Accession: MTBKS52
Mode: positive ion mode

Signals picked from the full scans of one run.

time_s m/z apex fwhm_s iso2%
72 592.001 1.4e1 4 -
72 373.967 8.1e0 5 -
72 307.086 8.1e0 6 -
73 165.056 3.6e1 9 -
73 489.207 2.4e1 4 -
73 175.118 1.2e1 5 -
73 325.041 5.4e1 5 -
73 543.128 3.3e1 3 -
73 123.045 2.5e1 7 -
73 264.030 1.7e1 4 -
73 370.086 7.1e0 5 -
74 279.048 1.8e1 3 -
74 276.127 4.1e1 4 -
74 448.179 1.9e1 5 -
74 591.071 1.3e1 3 -
74 363.988 8.1e0 4 -
75 141.962 2.3e1 3 -
75 276.000 4.7e1 3 -
75 128.957 1.1e1 5 -
75 133.075 7.1e0 6 -
76 495.020 3.1e1 4 -
76 576.097 2.7e1 4 -
76 189.037 2.0e1 7 -
76 163.063 1.5e1 6 -
76 603.089 1.1e1 6 -
76 111.013 1.0e1 3 -
77 127.042 5.0e1 11 -
77 739.163 3.0e1 4 -
77 319.992 8.1e0 5 -
77 531.078 7.1e0 5 -
77 147.079 3.9e1 6 -
77 494.017 1.6e1 7 -
77 776.124 1.1e1 5 -
78 511.109 8.1e0 4 -
78 294.004 1.3e1 5 -
79 325.114 2.9e1 5 -
79 102.053 1.5e1 3 -
79 130.968 1.0e1 6 -
79 152.059 5.4e1 4 -
79 157.014 3.1e1 14 -
79 476.163 1.8e1 4 -
79 101.024 1.3e1 6 -
79 542.048 7.1e0 6 -
80 139.053 5.0e1 3 -
80 136.064 4.8e1 4 -
80 308.097 3.2e1 5 -
80 706.187 2.8e1 3 -
80 115.042 2.5e1 11 -
80 129.023 2.6e1 3 -
80 179.070 7.1e0 6 -
81 163.055 1.0e1 7 -
82 127.039 2.9e1 9 -
82 836.128 1.2e1 3 -
83 524.216 1.4e1 4 -
83 571.079 1.2e1 5 -
83 128.954 1.2e1 4 -
84 123.049 4.2e1 7 -
84 151.067 1.9e1 3 -
84 113.969 1.5e1 7 -
84 145.018 6.1e0 4 -
84 273.951 1.7e1 3 -
84 440.029 1.3e1 3 -
84 602.071 9.1e0 3 -
85 106.052 9.3e0 4 -
85 104.055 4.3e1 6 -
85 365.107 4.1e1 7 -
85 141.965 3.4e1 6 -
85 102.058 1.6e1 6 -
85 152.064 1.6e1 3 -
86 433.990 1.8e1 7 -
86 141.016 1.6e1 3 -
86 409.002 1.5e1 5 -
87 269.978 1.8e1 5 -
87 115.038 1.7e1 3 -
87 131.052 9.1e0 4 -
87 303.985 7.1e0 4 -
87 454.985 6.1e0 3 -
87 263.021 2.6e1 3 -
87 130.972 2.3e1 7 -
87 145.051 1.4e1 5 -
88 308.093 2.7e1 4 -
88 158.960 1.5e1 3 -
88 118.086 1.0e1 8 -
88 392.004 1.3e1 5 -
89 277.043 5.4e1 6 -
89 227.023 4.2e1 4 -
89 189.045 2.0e1 5 -
89 137.041 6.1e0 5 -
89 462.996 5.3e1 4 -
89 227.019 4.6e1 4 -
89 544.074 2.5e1 2 -
89 147.079 2.0e1 6 -
89 185.966 7.1e0 6 -
90 405.995 4.7e1 3 -
90 222.066 4.1e1 4 -
90 452.992 2.2e1 5 -
90 243.991 2.0e1 4 -
90 291.954 9.6e0 4 -
90 141.019 4.5e1 3 -
90 163.061 7.1e0 5 -
